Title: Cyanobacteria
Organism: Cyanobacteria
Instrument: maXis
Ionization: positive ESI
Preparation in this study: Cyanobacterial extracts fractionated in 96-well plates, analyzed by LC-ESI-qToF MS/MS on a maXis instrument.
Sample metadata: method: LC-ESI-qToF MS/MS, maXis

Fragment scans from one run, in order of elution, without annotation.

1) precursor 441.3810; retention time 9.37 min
Intense, > 30 % at m/z 427.355 / 273.182 / 163.112 / 439.318 / 226.947 / 439.234 / 388.212 / 288.935 / 287.204 / 165.163 / 121.100 / 188.111 / 409.342 / 245.149 / 346.188 / 211.152 / 187.100 / 247.166.

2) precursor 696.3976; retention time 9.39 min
Intense, > 30 % at m/z 636.330 / 664.326 / 665.332 / 637.335.
Moderate, 10–30 % at m/z 638.337 / 666.333 / 503.244 / 424.893 / 592.347 / 475.233.
Faint, ≤ 10 % at m/z 473.231 / 515.259 / 694.454 / 492.881 / 434.167 / 159.083 / 249.143 / 583.083.

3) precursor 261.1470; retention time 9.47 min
Intense, > 30 % at m/z 259.204 / 171.139 / 191.985 / 130.997 / 259.106 / 259.268 / 259.281.

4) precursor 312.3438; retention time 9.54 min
Intense, > 30 % at m/z 310.309 / 271.265 / 107.967 / 253.104 / 181.115 / 308.997 / 174.943 / 288.109 / 171.074 / 270.282 / 296.294 / 310.195 / 295.168 / 172.133 / 231.034 / 243.098 / 291.195 / 297.886.

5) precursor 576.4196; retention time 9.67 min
Intense, > 30 % at m/z 574.416 / 574.904 / 573.904 / 442.870 / 565.895 / 574.526 / 456.240 / 404.247 / 450.260.
Moderate, 10–30 % at m/z 385.310 / 517.780 / 133.101 / 182.129 / 133.071 / 337.090 / 573.305 / 352.657 / 394.657.

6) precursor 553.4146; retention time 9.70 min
Intense, > 30 % at m/z 551.357 / 550.632 / 177.112 / 207.051.
Moderate, 10–30 % at m/z 226.947 / 543.877 / 551.828 / 465.230 / 485.349 / 551.908 / 308.900 / 310.283 / 550.898 / 133.083 / 254.249 / 364.252 / 232.131 / 273.120.

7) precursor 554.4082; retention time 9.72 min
Intense, > 30 % at m/z 551.385 / 552.378 / 551.342 / 552.901 / 551.896 / 551.509 / 543.882 / 430.903 / 530.348 / 384.366 / 544.871 / 551.831 / 318.183 / 381.224.
Moderate, 10–30 % at m/z 417.265 / 127.146 / 496.293 / 533.276.

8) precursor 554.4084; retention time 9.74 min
Intense, > 30 % at m/z 551.357.
Moderate, 10–30 % at m/z 552.392 / 254.139 / 551.894 / 525.248 / 551.855 / 418.782 / 152.068 / 427.214 / 496.807 / 405.120 / 544.906 / 177.111 / 359.760 / 166.084 / 199.134 / 463.269 / 551.551.

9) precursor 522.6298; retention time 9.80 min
Intense, > 30 % at m/z 288.098 / 520.587 / 270.314 / 389.866 / 249.919 / 441.310 / 121.101 / 220.942 / 339.171 / 475.006 / 289.024 / 489.292 / 155.106 / 178.127 / 298.345 / 372.098 / 461.428 / 271.310.

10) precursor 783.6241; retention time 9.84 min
Intense, > 30 % at m/z 667.495 / 411.251 / 261.144 / 583.431 / 527.340 / 289.172 / 273.182 / 512.331 / 668.485 / 752.545 / 430.914 / 327.191.
Moderate, 10–30 % at m/z 781.525 / 509.312 / 753.553 / 765.543 / 500.375 / 781.547.

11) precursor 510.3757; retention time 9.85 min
Intense, > 30 % at m/z 508.576 / 507.330.
Moderate, 10–30 % at m/z 507.871 / 508.326.
Faint, ≤ 10 % at m/z 293.116 / 308.912 / 507.795 / 257.304 / 451.105 / 508.397 / 457.303 / 478.391 / 508.835 / 246.098 / 398.238 / 159.962 / 325.116 / 263.157.

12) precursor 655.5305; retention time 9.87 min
Intense, > 30 % at m/z 399.247 / 400.251.
Moderate, 10–30 % at m/z 653.443 / 191.943 / 465.202 / 333.969 / 518.990 / 653.372.
Faint, ≤ 10 % at m/z 381.199 / 262.151 / 372.902 / 401.246 / 170.102 / 257.151 / 306.173 / 373.144 / 554.373 / 311.928.

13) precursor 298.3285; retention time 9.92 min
Intense, > 30 % at m/z 258.276 / 184.892 / 252.879 / 258.244 / 283.171 / 257.247.

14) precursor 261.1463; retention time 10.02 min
Intense, > 30 % at m/z 109.061 / 219.109 / 189.163 / 203.100 / 217.882 / 259.078 / 259.217 / 259.149.

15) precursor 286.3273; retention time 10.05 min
Intense, > 30 % at m/z 284.292.
Moderate, 10–30 % at m/z 284.330 / 66.902 / 243.882 / 203.921 / 268.298 / 136.117 / 221.155 / 246.883 / 222.861 / 276.922 / 217.096 / 228.058 / 283.921 / 220.932 / 244.148.
Faint, ≤ 10 % at m/z 178.973 / 257.250.

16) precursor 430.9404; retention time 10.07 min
Intense, > 30 % at m/z 226.951.
Moderate, 10–30 % at m/z 429.169 / 179.108.
Faint, ≤ 10 % at m/z 227.953 / 427.314 / 429.317 / 294.937 / 320.870 / 228.950 / 410.200 / 429.230 / 383.379 / 158.965 / 237.213 / 393.365 / 304.911 / 397.164 / 411.378.

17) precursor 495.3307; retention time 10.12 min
Intense, > 30 % at m/z 226.948 / 492.550 / 453.784.
Moderate, 10–30 % at m/z 493.553 / 288.917 / 242.285 / 362.927 / 454.783 / 487.896 / 398.330 / 490.082.

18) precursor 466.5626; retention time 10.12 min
Intense, > 30 % at m/z 242.283 / 294.942 / 463.785 / 464.302 / 351.193 / 395.309 / 227.091 / 449.282 / 453.913 / 270.314 / 312.805 / 281.068 / 451.237 / 427.271 / 212.235 / 463.281 / 255.144.
Moderate, 10–30 % at m/z 184.892.

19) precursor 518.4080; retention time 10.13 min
Intense, > 30 % at m/z 473.315 / 361.189 / 305.128.
Moderate, 10–30 % at m/z 474.321 / 417.252 / 362.194 / 249.065 / 475.315.
Faint, ≤ 10 % at m/z 250.065 / 173.035 / 306.130 / 515.336 / 419.257 / 139.037 / 361.270 / 333.056 / 305.048 / 473.507.

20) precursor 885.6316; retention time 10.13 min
Intense, > 30 % at m/z 495.298 / 413.266.
Moderate, 10–30 % at m/z 496.302 / 494.562 / 414.265.
Faint, ≤ 10 % at m/z 495.572 / 496.567 / 497.303 / 410.465 / 411.477 / 226.949 / 301.134 / 217.107 / 415.274.

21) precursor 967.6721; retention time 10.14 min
Intense, > 30 % at m/z 495.297 / 494.567.
Moderate, 10–30 % at m/z 496.300 / 495.564.
Faint, ≤ 10 % at m/z 496.565 / 497.302 / 354.011 / 498.307 / 963.637 / 226.947 / 391.220 / 490.340 / 361.192 / 416.325 / 770.473 / 273.034 / 597.497 / 747.956.

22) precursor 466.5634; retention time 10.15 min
Intense, > 30 % at m/z 464.303 / 242.282 / 463.317 / 463.767 / 463.285 / 464.782 / 449.248 / 329.123 / 422.827 / 336.830 / 184.889 / 125.968 / 246.104 / 441.135 / 265.972 / 400.884 / 352.799.
Moderate, 10–30 % at m/z 175.141.

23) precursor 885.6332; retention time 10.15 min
Intense, > 30 % at m/z 495.297 / 413.265 / 496.300.
Moderate, 10–30 % at m/z 494.563 / 495.567.
Faint, ≤ 10 % at m/z 414.267 / 226.959 / 883.556 / 337.923 / 414.369 / 356.288 / 427.296 / 882.620 / 830.978 / 882.578 / 342.976.

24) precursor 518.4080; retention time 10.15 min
Intense, > 30 % at m/z 473.316 / 361.188 / 417.253 / 474.323 / 305.129.
Moderate, 10–30 % at m/z 249.069 / 362.194 / 451.373 / 306.133.
Faint, ≤ 10 % at m/z 497.449 / 452.379 / 334.154 / 313.935 / 473.035 / 130.157 / 281.094 / 187.153 / 488.364.

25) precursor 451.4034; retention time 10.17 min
Intense, > 30 % at m/z 413.260 / 414.269 / 197.119.
Moderate, 10–30 % at m/z 198.119 / 179.108 / 411.362 / 151.033 / 137.093 / 180.109 / 141.048 / 184.124 / 380.150 / 259.140 / 378.228 / 139.088 / 338.336 / 213.044 / 384.767.

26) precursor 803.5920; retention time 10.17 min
Intense, > 30 % at m/z 413.263 / 414.269.
Moderate, 10–30 % at m/z 301.140 / 226.947.
Faint, ≤ 10 % at m/z 410.466 / 167.114 / 800.550 / 465.202 / 736.503 / 803.583 / 257.189 / 388.841 / 149.093 / 371.212 / 184.889 / 528.779 / 392.847 / 415.267.

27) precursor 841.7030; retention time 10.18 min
Intense, > 30 % at m/z 413.263 / 451.374 / 226.949 / 414.265.
Moderate, 10–30 % at m/z 452.376 / 430.918 / 415.279 / 773.492.
Faint, ≤ 10 % at m/z 462.998 / 777.567 / 453.384 / 566.878 / 120.050 / 173.134 / 770.855 / 302.148 / 193.119 / 771.500.

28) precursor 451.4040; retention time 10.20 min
Intense, > 30 % at m/z 413.264 / 158.988 / 197.115 / 449.246.
Moderate, 10–30 % at m/z 184.890 / 133.106 / 449.426 / 141.160 / 108.091 / 196.144 / 198.114 / 317.919 / 187.107.

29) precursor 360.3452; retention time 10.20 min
Intense, > 30 % at m/z 158.962 / 226.950 / 354.963 / 235.118 / 181.946 / 328.752 / 158.085 / 314.345 / 159.970 / 343.146 / 317.192.

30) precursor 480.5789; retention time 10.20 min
Intense, > 30 % at m/z 413.266 / 367.305 / 228.233 / 477.295 / 457.313 / 182.080 / 256.301 / 257.301 / 226.126 / 314.021 / 394.262 / 173.072 / 279.209 / 242.927 / 369.773 / 185.963 / 462.366 / 363.140.

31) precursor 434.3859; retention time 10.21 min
Intense, > 30 % at m/z 178.122 / 315.020 / 401.048 / 331.185 / 366.237 / 158.965 / 228.958 / 127.146 / 184.888 / 220.931 / 360.323 / 265.095 / 285.100 / 206.050 / 252.884 / 389.188 / 359.179 / 167.037.

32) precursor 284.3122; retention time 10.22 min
Intense, > 30 % at m/z 237.140 / 210.225 / 257.148 / 194.861 / 217.073 / 266.285 / 243.850 / 196.007 / 225.170 / 107.065 / 143.136 / 97.096 / 209.896 / 240.020 / 137.108.

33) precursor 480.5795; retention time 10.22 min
Intense, > 30 % at m/z 256.290 / 478.280 / 201.086 / 411.140 / 297.093 / 380.241 / 228.266 / 151.112 / 164.113 / 228.239 / 280.895 / 437.365 / 410.297 / 271.209 / 477.392 / 256.264 / 280.301 / 343.124.

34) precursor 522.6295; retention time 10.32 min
Intense, > 30 % at m/z 520.576 / 270.317 / 388.847 / 271.326 / 483.287.
Moderate, 10–30 % at m/z 381.694 / 389.850 / 173.153 / 519.340 / 109.028 / 225.050 / 480.523 / 333.246 / 407.258 / 105.067 / 334.141 / 216.926 / 175.109.

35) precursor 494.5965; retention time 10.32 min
Intense, > 30 % at m/z 226.950 / 437.233 / 240.273 / 474.358 / 492.319 / 199.112 / 270.321 / 427.276 / 147.119 / 378.826 / 242.276 / 340.861 / 191.233 / 239.238 / 345.163 / 158.960 / 334.137 / 388.250.

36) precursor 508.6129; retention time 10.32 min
Intense, > 30 % at m/z 306.901 / 270.308 / 490.523 / 493.578 / 325.821 / 284.301 / 160.084 / 260.999 / 425.796 / 389.381 / 467.460 / 374.661 / 451.763 / 301.214 / 231.025 / 285.083 / 377.158 / 465.354.

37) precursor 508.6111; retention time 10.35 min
Intense, > 30 % at m/z 256.261 / 153.128 / 294.943 / 239.235 / 493.402 / 505.326 / 313.052 / 371.161 / 236.236 / 451.797 / 375.914 / 459.222 / 305.269 / 241.268 / 306.912 / 256.297 / 374.912 / 439.161.

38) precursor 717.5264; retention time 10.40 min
Intense, > 30 % at m/z 442.850 / 430.907 / 226.949 / 528.401 / 186.048 / 97.062 / 466.539 / 299.154 / 529.405 / 530.416 / 171.155 / 611.429 / 492.539 / 173.152 / 415.862 / 496.567 / 105.068 / 346.209.

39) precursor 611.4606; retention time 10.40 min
Intense, > 30 % at m/z 608.423 / 357.200 / 133.092 / 228.957 / 121.104 / 218.117 / 200.950 / 277.177 / 385.802 / 607.914 / 313.269 / 347.288 / 158.904 / 204.145 / 362.915 / 273.179 / 427.226 / 350.187.

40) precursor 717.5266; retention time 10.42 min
Intense, > 30 % at m/z 528.396 / 529.409 / 610.422 / 306.109 / 715.475.
Moderate, 10–30 % at m/z 422.717 / 320.868 / 309.043 / 433.234 / 172.041 / 285.856 / 305.195 / 427.225 / 460.373 / 699.670 / 459.225 / 174.959 / 493.343.

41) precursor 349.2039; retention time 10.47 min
Intense, > 30 % at m/z 347.171 / 347.252 / 281.906 / 111.115 / 333.163 / 139.110 / 181.995 / 204.989 / 347.129 / 255.215 / 211.176 / 136.122.

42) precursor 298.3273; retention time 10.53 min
Intense, > 30 % at m/z 184.888 / 257.251 / 234.887 / 258.254 / 142.119 / 240.233 / 234.957 / 219.163 / 251.142 / 178.957 / 252.872.

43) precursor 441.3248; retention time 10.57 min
Intense, > 30 % at m/z 438.240 / 438.501 / 439.332 / 306.893 / 226.953 / 371.159 / 262.906 / 313.274 / 340.333 / 439.262 / 425.337 / 315.151 / 123.082 / 239.201 / 439.501 / 376.846.
Moderate, 10–30 % at m/z 439.784 / 173.025.

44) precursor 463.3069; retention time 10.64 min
Intense, > 30 % at m/z 419.311 / 226.955.
Moderate, 10–30 % at m/z 359.040 / 262.090 / 230.904 / 327.934 / 268.150 / 352.796 / 420.319 / 123.092 / 127.148 / 207.028 / 283.258 / 328.904 / 362.328 / 385.233 / 393.203 / 429.364.

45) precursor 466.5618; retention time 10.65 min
Intense, > 30 % at m/z 464.300 / 149.026 / 463.776 / 344.718 / 463.273 / 127.144 / 146.111 / 243.284 / 266.094 / 242.282 / 463.183 / 252.886 / 294.187.

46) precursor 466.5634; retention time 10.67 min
Intense, > 30 % at m/z 463.775 / 226.951 / 265.961 / 419.313 / 275.161 / 463.297 / 464.309.
Moderate, 10–30 % at m/z 243.287 / 127.147 / 281.034 / 331.935 / 464.216 / 327.998 / 383.324 / 217.063 / 398.231 / 401.012 / 352.795.

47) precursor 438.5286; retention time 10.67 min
Intense, > 30 % at m/z 362.332 / 243.293 / 436.457 / 242.274 / 315.157 / 253.877 / 265.140 / 371.169 / 191.871 / 364.206.

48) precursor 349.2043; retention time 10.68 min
Intense, > 30 % at m/z 347.179 / 132.127 / 347.129 / 213.132 / 347.251.

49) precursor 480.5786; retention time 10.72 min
Intense, > 30 % at m/z 441.297.
Moderate, 10–30 % at m/z 442.299 / 478.276 / 226.952 / 371.191 / 256.298 / 415.258 / 177.093 / 478.497 / 280.912 / 302.120 / 419.357 / 241.098 / 412.117 / 445.276 / 319.191 / 251.777 / 478.080.

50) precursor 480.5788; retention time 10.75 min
Intense, > 30 % at m/z 441.295 / 442.299.
Moderate, 10–30 % at m/z 478.359 / 443.311 / 257.152 / 213.045 / 188.103 / 477.315 / 477.780 / 271.315 / 465.320 / 197.029 / 122.068 / 446.289 / 478.301 / 311.199 / 437.108 / 231.086.

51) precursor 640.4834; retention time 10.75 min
Intense, > 30 % at m/z 637.443 / 576.389 / 297.214 / 383.216 / 638.464 / 637.398 / 638.637 / 203.158 / 442.304 / 605.862 / 154.092 / 135.039 / 430.901 / 438.498 / 637.983 / 178.109 / 223.206 / 239.090.

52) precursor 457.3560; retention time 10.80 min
Intense, > 30 % at m/z 455.315 / 455.277 / 184.886 / 275.100 / 252.876 / 353.274 / 414.268 / 352.276 / 234.252 / 211.126 / 255.055 / 259.076 / 253.871 / 261.076 / 455.382 / 184.975.

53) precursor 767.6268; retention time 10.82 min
Intense, > 30 % at m/z 511.335 / 226.952 / 512.340.
Moderate, 10–30 % at m/z 430.909 / 765.500 / 498.902 / 763.591 / 513.344 / 174.123.
Faint, ≤ 10 % at m/z 227.955 / 566.875 / 569.318 / 634.870 / 285.173 / 291.187 / 115.072 / 326.061 / 346.279.

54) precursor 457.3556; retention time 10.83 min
Intense, > 30 % at m/z 455.311 / 455.266 / 454.771 / 255.981 / 254.880 / 351.189 / 373.182 / 387.050 / 455.390 / 184.881 / 324.799 / 454.452 / 185.889 / 320.861.

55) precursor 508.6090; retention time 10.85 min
Intense, > 30 % at m/z 506.563 / 441.298 / 256.300 / 284.296 / 271.083 / 492.567 / 256.266 / 371.158 / 506.345 / 478.307 / 294.940 / 339.118 / 184.885 / 490.524 / 243.120 / 243.291 / 270.313 / 326.343.

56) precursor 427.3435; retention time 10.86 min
Intense, > 30 % at m/z 226.955 / 425.280 / 162.024 / 161.019 / 357.146 / 345.259 / 158.965 / 286.891.
Moderate, 10–30 % at m/z 394.104 / 367.286 / 425.454 / 158.993 / 339.855 / 197.001 / 172.162 / 424.452 / 425.248.

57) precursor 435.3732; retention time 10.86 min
Intense, > 30 % at m/z 179.105 / 242.280 / 320.862 / 166.976 / 433.203 / 226.951 / 184.886 / 254.868 / 257.982 / 301.176 / 214.248.
Moderate, 10–30 % at m/z 182.898 / 349.239 / 133.101 / 135.116 / 358.958 / 433.292 / 195.114.

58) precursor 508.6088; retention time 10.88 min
Intense, > 30 % at m/z 256.260 / 442.300 / 242.286 / 438.259 / 181.051.
Moderate, 10–30 % at m/z 312.873 / 155.062 / 391.907 / 236.197 / 381.170 / 327.344 / 454.221 / 144.072 / 405.374 / 450.796 / 506.356 / 441.313 / 443.318.

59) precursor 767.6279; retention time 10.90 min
Intense, > 30 % at m/z 511.339 / 226.949.
Moderate, 10–30 % at m/z 430.913 / 498.897 / 512.342 / 566.891 / 765.556 / 362.920 / 513.341 / 634.863 / 509.315 / 764.516.
Faint, ≤ 10 % at m/z 148.122 / 702.854 / 287.153 / 158.963 / 668.541 / 359.152.

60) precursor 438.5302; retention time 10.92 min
Intense, > 30 % at m/z 300.982 / 371.161 / 148.067 / 320.856 / 413.265 / 372.175 / 435.134 / 194.786 / 268.753 / 389.683 / 226.949 / 393.803 / 191.076 / 330.356 / 389.761 / 137.152 / 133.002 / 321.903.
